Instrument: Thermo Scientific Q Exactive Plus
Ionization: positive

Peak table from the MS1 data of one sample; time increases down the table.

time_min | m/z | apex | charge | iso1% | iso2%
14.94 | 521.8645 | 6.0e5 | 2 | 58 | -
14.95 | 336.2895 | 2.3e6 | 1 | 23 | -
14.99 | 556.4051 | 1.4e6 | 2 | 64 | -
14.99 | 589.4280 | 1.3e6 | 1 | 37 | -
14.99 | 626.4830 | 9.4e5 | 1 | 37 | -
14.99 | 659.4808 | 7.0e5 | 2 | 62 | -
15.01 | 637.4677 | 9.0e5 | 2 | 57 | -
15.01 | 496.8577 | 7.5e5 | 2 | 49 | -
15.02 | 504.3632 | 1.5e6 | 2 | 51 | -
15.02 | 582.4570 | 1.5e6 | 1 | 35 | -
15.02 | 698.4981 | 1.2e6 | 1 | 43 | 11
15.02 | 615.4545 | 8.5e5 | 2 | 73 | -
15.02 | 507.8487 | 8.5e5 | 2 | 53 | -
15.02 | 992.7077 | 6.9e5 | 1 | 57 | 19
15.03 | 545.4017 | 1.9e6 | 1 | 34 | 7
15.05 | 538.4306 | 1.6e6 | 1 | 29 | -
15.05 | 541.3814 | 6.1e5 | 2 | 58 | -
15.06 | 501.3755 | 2.3e6 | 1 | 32 | 4
15.06 | 593.4416 | 8.7e5 | 2 | 52 | -
15.06 | 556.5295 | 7.9e5 | 1 | 34 | -
15.09 | 494.4046 | 1.1e6 | 1 | 29 | -
15.12 | 452.3944 | 4.7e6 | 1 | 26 | 5
15.12 | 457.3497 | 1.2e6 | 1 | 23 | 4
15.14 | 450.3788 | 7.1e5 | 1 | 26 | -
15.18 | 571.4285 | 6.5e5 | 2 | 71 | -
15.19 | 328.3210 | 1.6e6 | 1 | 20 | -
15.25 | 512.5033 | 2.0e6 | 1 | 35 | 7
15.25 | 485.3596 | 1.6e6 | 1 | 31 | 5
15.25 | 384.3469 | 1.3e6 | 1 | 24 | 3
15.25 | 406.3289 | 1.2e6 | 1 | 26 | 4
15.25 | 408.3681 | 9.0e5 | 1 | 23 | 3
15.27 | 427.3567 | 1.8e6 | 1 | 33 | 6
15.27 | 445.3672 | 8.5e5 | 1 | 30 | -
15.28 | 144.9821 | 1.1e6 | - | - | -
15.30 | 549.4149 | 4.5e6 | 2 | 57 | -
15.30 | 534.3917 | 3.2e6 | 2 | 54 | -
15.30 | 548.4074 | 1.6e6 | 2 | 65 | -
15.30 | 533.3841 | 1.1e6 | 2 | 54 | -
15.30 | 686.5407 | 8.3e5 | 1 | 34 | 11
15.30 | 585.4259 | 7.3e5 | 2 | 57 | -
15.30 | 519.3686 | 6.9e5 | 2 | 58 | -
15.34 | 642.5147 | 1.4e6 | 1 | 37 | 8
15.39 | 598.4884 | 1.6e6 | 1 | 34 | 8
15.43 | 554.4624 | 1.6e6 | 1 | 33 | 7
15.50 | 510.4361 | 8.4e5 | 1 | 31 | 6
15.66 | 563.4131 | 8.5e5 | - | - | -
15.70 | 578.4364 | 1.1e6 | 2 | 64 | -
16.05 | 592.4339 | 7.4e5 | 2 | 64 | -
16.15 | 607.4575 | 8.0e5 | 2 | 66 | -
17.17 | 670.4678 | 6.1e5 | 1 | 43 | 8
17.23 | 144.9822 | 7.0e5 | - | - | -
17.54 | 144.9823 | 6.6e5 | - | - | -
17.64 | 144.9822 | 8.8e5 | - | - | -
17.75 | 144.9822 | 9.7e5 | - | - | -
17.79 | 124.0870 | 1.2e6 | - | - | -
17.83 | 144.9822 | 9.0e5 | - | - | -
17.87 | 144.9822 | 1.1e6 | - | - | -
17.95 | 144.9822 | 1.5e6 | - | - | -
17.95 | 146.9804 | 6.5e5 | - | - | -
17.99 | 144.9822 | 2.6e6 | - | - | -
18.01 | 146.9804 | 1.7e6 | - | - | -
18.01 | 90.9766 | 7.9e5 | - | - | -
18.05 | 129.9876 | 2.3e6 | - | - | -
18.05 | 265.9626 | 1.9e6 | - | - | -
18.05 | 128.1070 | 1.0e6 | - | - | -
18.05 | 104.0706 | 8.1e5 | - | - | -
18.05 | 87.0442 | 6.9e5 | - | - | -
18.05 | 540.5348 | 6.8e5 | 1 | 32 | -
18.07 | 128.1433 | 4.7e6 | 1 | 7 | -
18.07 | 142.1591 | 4.4e6 | - | - | -
18.07 | 102.1277 | 4.1e6 | - | - | -
18.07 | 158.9641 | 3.7e6 | - | - | -
18.07 | 122.0964 | 3.5e6 | - | - | -
18.07 | 224.1281 | 2.5e6 | 1 | 10 | -
18.07 | 294.9388 | 2.4e6 | - | - | -
18.07 | 123.0804 | 1.5e6 | - | - | -
18.07 | 86.0602 | 1.4e6 | - | - | -
18.07 | 140.0680 | 1.3e6 | - | - | -
18.07 | 90.0913 | 1.0e6 | - | - | -
18.07 | 194.1175 | 9.7e5 | - | - | -
18.07 | 138.0912 | 6.7e5 | - | - | -
18.08 | 274.2738 | 1.0e6 | 1 | 14 | -
18.09 | 98.0135 | 4.7e6 | - | - | -
18.09 | 141.9584 | 4.2e6 | - | - | -
18.09 | 163.9904 | 4.1e6 | - | - | -
18.09 | 109.5215 | 3.6e6 | - | - | -
18.09 | 90.5067 | 3.1e6 | - | - | -
18.09 | 110.5216 | 2.7e6 | - | - | -
18.09 | 207.0174 | 2.5e6 | 1 | 8 | 40
18.09 | 111.5217 | 2.5e6 | - | - | -
18.09 | 165.9908 | 2.4e6 | - | - | -
18.09 | 108.5174 | 2.3e6 | - | - | -
18.09 | 223.9882 | 2.2e6 | - | - | -
18.09 | 205.0170 | 2.2e6 | 1 | 9 | -
18.09 | 99.0135 | 2.2e6 | - | - | -
18.09 | 97.5143 | 2.1e6 | 1 | 12 | 10
18.09 | 109.0222 | 2.0e6 | 1 | 8 | -
18.09 | 138.9951 | 1.8e6 | - | - | -
18.09 | 97.9686 | 1.8e6 | - | - | -
18.09 | 113.0165 | 1.8e6 | - | - | -
18.09 | 120.0253 | 1.8e6 | - | - | -
18.09 | 112.9666 | 1.6e6 | - | - | -
18.09 | 98.9611 | 1.6e6 | - | - | -
18.09 | 181.9880 | 1.3e6 | - | - | -
18.09 | 117.9593 | 1.2e6 | - | - | -
18.09 | 91.5044 | 1.1e6 | - | - | -
18.09 | 112.5195 | 1.1e6 | - | - | -
18.09 | 131.5334 | 9.8e5 | - | - | -
18.09 | 167.9863 | 9.6e5 | - | - | -
18.09 | 100.0137 | 8.7e5 | - | - | -
18.09 | 153.9932 | 8.6e5 | - | - | -
18.09 | 137.9873 | 8.4e5 | - | - | -
18.09 | 140.9955 | 8.3e5 | - | - | -
18.09 | 109.5152 | 8.1e5 | - | - | -
18.09 | 143.9588 | 7.5e5 | - | - | -
18.09 | 121.0230 | 7.5e5 | - | - | -
18.09 | 102.0337 | 7.4e5 | - | - | -
18.09 | 130.5215 | 7.3e5 | - | - | -
18.09 | 89.0082 | 7.0e5 | - | - | -
18.09 | 140.9615 | 6.9e5 | - | - | -
18.09 | 99.0121 | 6.5e5 | - | - | -
18.09 | 101.5086 | 6.3e5 | - | - | -
18.09 | 287.8884 | 6.0e5 | - | - | -
18.10 | 92.0368 | 3.0e6 | 1 | 7 | -
18.10 | 90.5257 | 1.1e6 | - | - | -
18.10 | 158.9860 | 7.8e5 | - | - | -
18.10 | 152.9947 | 6.0e5 | - | - | -
18.12 | 84.0808 | 2.4e6 | - | - | -
18.12 | 172.9562 | 1.5e6 | - | - | -
18.13 | 111.9682 | 7.9e5 | - | - | -
18.15 | 169.9771 | 6.2e5 | - | - | -
18.17 | 158.9612 | 1.9e6 | - | - | -
18.19 | 186.9560 | 9.5e5 | - | - | -
18.21 | 199.9875 | 9.1e5 | - | - | -
18.22 | 200.9953 | 7.5e5 | - | - | -
18.36 | 113.9635 | 4.1e6 | - | - | -
18.47 | 158.9612 | 2.5e6 | - | - | -
18.49 | 171.9927 | 6.3e5 | 1 | 4 | -
18.50 | 114.0912 | 3.8e6 | - | - | -
18.52 | 89.0596 | 9.5e5 | - | - | -
18.52 | 113.9635 | 2.7e6 | - | - | -
18.54 | 98.5119 | 4.7e6 | - | - | -
18.69 | 89.0596 | 1.2e6 | - | - | -
18.72 | 100.0755 | 9.8e5 | - | - | -
18.73 | 113.9635 | 1.9e6 | - | - | -
18.73 | 88.0756 | 1.2e6 | - | - | -
18.79 | 114.0912 | 2.9e6 | - | - | -
18.83 | 89.0596 | 1.5e6 | - | - | -
18.89 | 158.9612 | 2.0e6 | - | - | -
18.93 | 113.9635 | 1.6e6 | - | - | -
18.95 | 114.0912 | 2.6e6 | - | - | -
18.95 | 89.0597 | 1.7e6 | - | - | -
18.96 | 100.0755 | 1.0e6 | - | - | -
19.02 | 88.0757 | 1.5e6 | - | - | -
19.09 | 89.0596 | 1.9e6 | - | - | -
19.13 | 118.0860 | 3.0e6 | - | - | -
19.15 | 100.0755 | 1.1e6 | - | - | -
19.16 | 89.0596 | 2.2e6 | - | - | -
19.17 | 158.9612 | 1.8e6 | - | - | -
19.18 | 113.9635 | 1.4e6 | - | - | -
19.23 | 114.0912 | 2.4e6 | - | - | -
19.29 | 88.0756 | 1.7e6 | - | - | -
19.32 | 114.0911 | 2.3e6 | - | - | -
19.33 | 113.9635 | 1.2e6 | - | - | -
19.37 | 158.9612 | 1.6e6 | - | - | -
19.38 | 114.0912 | 2.4e6 | - | - | -
19.41 | 88.0756 | 1.8e6 | - | - | -
19.41 | 113.9635 | 1.3e6 | - | - | -
19.43 | 89.0596 | 2.1e6 | - | - | -
19.47 | 89.0596 | 2.3e6 | - | - | -
19.48 | 88.0756 | 1.8e6 | - | - | -
19.60 | 89.0596 | 2.6e6 | - | - | -
19.73 | 89.0596 | 2.5e6 | - | - | -
19.73 | 88.0756 | 1.8e6 | - | - | -
19.82 | 89.0596 | 2.6e6 | - | - | -
19.93 | 89.0596 | 2.4e6 | - | - | -
